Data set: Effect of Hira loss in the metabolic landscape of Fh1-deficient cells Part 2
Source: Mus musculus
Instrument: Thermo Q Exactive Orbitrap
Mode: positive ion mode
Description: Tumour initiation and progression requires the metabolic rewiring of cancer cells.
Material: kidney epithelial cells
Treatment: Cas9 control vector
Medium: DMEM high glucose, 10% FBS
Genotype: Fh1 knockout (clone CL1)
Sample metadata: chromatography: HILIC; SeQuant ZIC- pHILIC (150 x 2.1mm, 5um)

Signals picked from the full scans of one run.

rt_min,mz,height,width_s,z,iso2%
6.44,116.071,1.3e8,9,-,-
6.51,70.065,2.1e6,5,1,-
6.53,116.071,1.7e8,5,1,-
6.59,104.071,1.8e6,5,-,-
6.61,70.065,2.7e6,8,-,-
6.65,116.067,1.3e6,20,-,-
6.68,327.158,3.7e6,33,-,-
6.68,104.071,2.2e6,5,-,-
6.72,70.065,1.9e6,5,-,-
6.80,171.113,7.0e6,11,-,-
7.01,170.092,3.0e6,6,-,-
7.01,162.112,1.5e6,8,-,-
7.03,171.113,7.3e6,10,-,-
7.22,165.054,5.4e6,6,-,-
7.22,170.092,3.0e6,27,-,-
7.30,122.081,2.3e6,17,1,26
7.30,119.049,1.5e6,7,-,-
7.35,104.071,3.5e6,39,1,-
7.35,128.071,1.5e6,16,-,-
7.35,137.079,1.5e6,11,-,-
7.37,212.095,1.3e8,56,1,5
7.37,171.113,8.9e6,29,-,-
7.39,203.053,1.5e6,21,1,-
7.41,234.077,8.3e6,34,1,-
7.41,102.128,3.5e6,20,1,-
7.41,190.107,1.9e6,219,-,-
7.41,212.118,1.6e6,79,1,-
7.47,180.087,1.7e6,20,1,37
7.49,146.117,1.6e6,10,-,-
7.51,239.139,4.2e6,64,1,-
7.53,162.112,2.6e7,26,1,1
7.59,137.079,2.5e6,14,1,-
7.62,182.081,1.5e8,31,1,1
7.62,123.044,8.3e6,31,1,-
7.68,147.044,5.1e6,30,-,-
7.68,170.092,1.8e6,11,-,-
7.70,165.055,3.2e7,30,1,1
7.70,136.076,3.0e7,32,1,-
7.70,119.049,4.6e6,31,1,-
7.72,223.108,1.9e6,30,-,-
7.72,182.074,1.4e6,18,-,-
7.76,171.113,6.7e6,25,-,-
7.76,83.060,2.6e6,52,-,-
7.80,137.079,1.9e6,8,-,-
7.82,146.117,2.0e7,13,1,-
7.95,102.128,1.8e6,45,-,-
8.39,446.054,3.9e6,43,-,-
8.39,391.053,1.3e6,43,-,-
8.43,552.060,2.2e6,34,-,-
8.43,554.057,1.8e6,34,1,39
8.43,117.066,1.8e6,8,-,-
8.43,553.058,1.7e6,30,-,-
8.43,716.061,1.7e6,34,-,-
8.43,605.063,1.4e6,34,1,94
8.43,551.061,1.3e6,30,-,-
8.45,713.066,2.2e7,44,1,78
8.45,711.069,1.8e7,44,1,-
8.45,717.060,9.5e6,43,1,42
8.45,709.072,8.9e6,44,1,-
8.45,338.050,3.5e6,43,-,-
8.45,497.060,3.5e6,43,-,-
8.45,340.047,3.0e6,42,-,-
8.45,707.075,2.1e6,43,1,-
8.45,721.054,1.4e6,40,-,-
8.47,499.057,4.4e6,45,-,-
8.47,444.056,3.3e6,44,-,-
8.47,501.054,3.3e6,45,-,-
8.47,448.051,2.5e6,43,-,-
8.47,336.053,1.8e6,43,-,-
8.47,503.051,1.6e6,44,-,-
8.47,285.047,1.3e6,39,-,-
8.54,166.053,2.0e6,4,1,9
8.58,175.108,7.9e6,11,1,1
8.58,166.053,4.1e6,6,1,5
8.58,239.139,3.5e6,40,1,-
8.58,212.091,2.2e6,10,-,-
8.58,205.068,2.1e6,6,1,-
8.60,117.066,8.5e6,13,1,-
8.66,423.183,1.8e6,44,-,-
8.66,114.091,1.3e6,24,1,-
8.85,171.113,1.2e7,23,-,-
8.94,104.071,9.2e6,16,-,-
8.94,445.165,3.2e6,34,-,-
8.96,315.158,1.5e6,35,1,6
8.98,188.103,1.3e7,15,1,-
9.00,190.107,4.9e6,57,1,-
9.00,229.118,2.1e6,49,1,-
9.00,256.093,1.7e6,11,1,-
9.10,275.135,4.1e6,16,1,-
9.12,292.096,1.4e6,12,1,-
9.16,234.077,3.8e7,36,1,-
9.16,250.051,2.3e6,41,-,-
9.18,171.113,1.8e7,42,1,-
9.23,102.055,3.3e7,6,-,-
9.23,194.084,8.7e6,61,1,5
9.23,83.060,2.5e6,48,-,-
9.25,212.095,1.8e8,64,1,5
9.25,74.060,1.2e7,6,1,-
9.25,106.086,1.9e6,11,1,-
9.29,120.065,2.0e8,14,1,1
